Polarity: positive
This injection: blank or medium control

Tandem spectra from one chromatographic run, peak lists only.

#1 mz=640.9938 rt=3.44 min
Intense, > 30 %: 391.0578, 195.0035, 317.9960, 261.8404, 319.0433, 599.0500, 98.9509, 307.1878, 358.9885, 389.0007, 494.4918, 513.5255, 258.8995, 526.5402, 544.4828, 505.9720, 598.2109, 254.9215, 499.0352, 560.4855, 610.4362, 354.4186

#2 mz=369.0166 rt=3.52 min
Intense, > 30 %: 253.0712, 323.0657, 325.9898, 349.0099, 178.9294, 366.1199, 220.9708, 349.2677, 313.9416, 245.9666, 287.9953, 138.9892, 360.0144, 367.1596, 149.0361, 235.0160, 272.0217, 331.2136, 241.9381, 152.9334, 248.9175, 321.0930

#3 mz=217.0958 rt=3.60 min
Intense, > 30 %: 185.9998, 152.9052, 166.9482, 187.0071, 181.0565, 112.9884, 146.9863, 134.8927, 206.0686, 84.9575, 158.9670, 179.0097, 181.1216

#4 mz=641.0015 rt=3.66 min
Intense, > 30 %: 641.0057, 417.9692, 438.9351, 188.9289, 582.0014, 637.0727, 511.5443, 436.4691, 517.9979, 600.3406, 182.9787, 324.9847, 396.8608 | Moderate, 5–30 %: 602.0295, 605.9766, 267.9469, 401.0667, 413.1130, 524.9734, 566.5706, 247.9270, 342.9920

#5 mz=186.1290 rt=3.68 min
Intense, > 30 %: 163.1147 | Moderate, 5–30 %: 181.1309, 145.1056, 175.0545, 163.9406, 164.1146, 164.0610, 186.1307, 163.0669, 84.9609, 141.0934, 146.1013, 100.0607, 145.0547, 163.0004, 127.0930, 160.9783, 146.9584, 162.0113, 153.0506, 165.0099, 116.9329

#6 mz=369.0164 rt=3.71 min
Intense, > 30 %: 258.9773, 360.0408, 366.2086, 247.9115, 367.2664, 325.1923, 243.9434, 331.0097, 275.9466, 311.9514, 369.0125, 355.9745, 206.9948, 326.0239, 352.8260, 173.0533, 275.0461, 332.0236, 256.0050, 298.0471, 301.9221, 329.7999

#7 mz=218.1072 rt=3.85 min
Intense, > 30 %: 195.0467, 117.0520, 190.0846, 200.1922, 172.9918, 218.1075, 159.0352, 177.0185, 147.0060, 153.0904, 195.0110, 84.9568, 158.9962

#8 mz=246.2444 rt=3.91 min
Intense, > 30 %: 246.2443 | Moderate, 5–30 %: 228.2314, 155.0042, 185.0031, 203.0485, 186.1273, 194.8989 | Faint, ≤ 5 %: 224.0345, 102.9667, 176.9955, 220.9987

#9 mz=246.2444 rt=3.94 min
Intense, > 30 %: 158.0143, 145.9763, 187.0529 | Moderate, 5–30 %: 84.9498, 204.9237, 217.0024, 223.0300

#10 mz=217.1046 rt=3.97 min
Intense, > 30 %: 217.1058 | Moderate, 5–30 %: 163.9625, 195.0489, 204.0003, 130.0450, 177.0217, 105.0341, 192.1449, 136.9160, 156.1078, 84.0441, 128.9863, 189.0097, 189.0317, 192.9911

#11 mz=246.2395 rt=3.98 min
Intense, > 30 %: 228.2356, 175.0533, 196.1019, 88.0746, 120.9870, 197.0545, 159.0465, 188.0153, 151.1099, 106.0907, 209.0405, 220.9667, 224.0240, 152.9852

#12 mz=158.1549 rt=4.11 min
Intense, > 30 %: 158.1535 | Moderate, 5–30 %: 125.0009, 133.9847, 117.0564, 151.9741, 125.0770, 146.9590

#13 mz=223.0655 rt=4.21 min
Intense, > 30 %: 223.0622 | Moderate, 5–30 %: 198.9646, 209.0121, 210.0137, 181.9860, 149.0624, 207.0320, 220.0240, 200.9732, 162.0023, 165.0168, 216.9682

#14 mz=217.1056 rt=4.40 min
Intense, > 30 %: 217.1064 | Moderate, 5–30 %: 137.9981, 141.0126, 85.1046, 99.9883, 140.9847, 201.0108, 178.0137, 130.9303, 180.9975, 195.0113, 211.0160, 142.0456 | Faint, ≤ 5 %: 183.0475

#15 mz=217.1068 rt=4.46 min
Intense, > 30 %: 217.1050 | Moderate, 5–30 %: 156.0017, 175.1222, 193.0048, 194.1055, 131.9987, 207.0589, 169.9909, 199.0649, 181.0439, 190.9631, 139.0078, 159.0016 | Faint, ≤ 5 %: 101.0574, 140.8931, 145.0155, 183.1044

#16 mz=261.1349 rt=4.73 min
Intense, > 30 %: 261.1345 | Moderate, 5–30 %: 157.0095, 179.0232, 206.0935, 200.0291, 102.0574, 219.0257, 238.0334, 191.0208, 207.0778, 207.0385, 179.0492, 244.9953, 247.1154

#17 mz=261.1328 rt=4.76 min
Intense, > 30 %: 209.0318, 210.0187, 109.0651, 223.9695, 157.0821, 191.9861, 132.8909, 233.0631, 176.9987, 203.0235, 220.8739, 248.9718, 182.9676, 202.8751

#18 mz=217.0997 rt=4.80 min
Intense, > 30 %: 209.0295, 196.0135, 201.0196, 174.0521, 192.9991, 176.9841, 84.9598

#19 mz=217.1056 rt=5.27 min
Intense, > 30 %: 217.1039 | Moderate, 5–30 %: 166.0185, 194.0179, 177.0056, 128.9551, 194.1187, 108.0558, 184.0324, 188.9878

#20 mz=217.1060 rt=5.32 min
Intense, > 30 %: 217.1039 | Moderate, 5–30 %: 170.9862, 164.9973, 195.9530, 152.9618, 200.0878, 177.0199, 193.0050

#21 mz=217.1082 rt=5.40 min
Intense, > 30 %: 213.9858, 106.0139, 174.9594, 155.9983, 194.0570, 142.0439, 193.9637, 194.0079, 165.9809, 174.9940

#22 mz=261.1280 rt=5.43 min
Intense, > 30 %: 261.1314 | Moderate, 5–30 %: 259.2315, 155.0061, 226.0905, 242.0100, 216.1266, 203.0246, 146.9971

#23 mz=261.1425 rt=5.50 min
Intense, > 30 %: 182.9626, 220.9099, 132.1025, 133.9232, 189.1277, 218.9986, 249.0671, 209.1549, 219.0952

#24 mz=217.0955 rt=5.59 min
Intense, > 30 %: 184.0167, 212.0204, 165.0060, 183.0145, 146.9986, 117.0553, 152.9744, 156.0412, 132.0036, 174.9912, 207.0235

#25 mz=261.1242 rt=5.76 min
Intense, > 30 %: 220.9655, 107.0721, 173.1343, 188.0559, 74.9322, 175.0421, 221.0407, 132.9879, 220.8664, 207.0126, 218.1466, 165.0048, 255.0077, 213.0110

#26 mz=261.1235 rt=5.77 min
Intense, > 30 %: 221.9790, 206.9705, 205.0713, 121.0254, 224.0772, 173.0135, 242.1031

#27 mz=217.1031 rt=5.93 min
Intense, > 30 %: 217.1040 | Moderate, 5–30 %: 188.0106, 151.9799, 167.0633, 181.9993, 165.0085, 196.0217 | Faint, ≤ 5 %: 211.0050, 211.9954, 151.9359

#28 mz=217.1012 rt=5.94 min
Intense, > 30 %: 166.0198, 193.0125, 161.1310, 182.9964

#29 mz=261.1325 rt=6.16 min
Intense, > 30 %: 261.1304 | Moderate, 5–30 %: 239.9514, 239.9997, 237.1148, 233.0334, 214.9881, 209.0361, 213.0213, 255.0423, 91.0540, 125.9871, 133.9668

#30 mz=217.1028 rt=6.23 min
Intense, > 30 %: 217.1038 | Moderate, 5–30 %: 171.9852, 186.0013, 147.9791, 195.0812, 149.0118, 199.1156, 174.9914, 195.0240, 135.9265, 176.9016 | Faint, ≤ 5 %: 134.9299
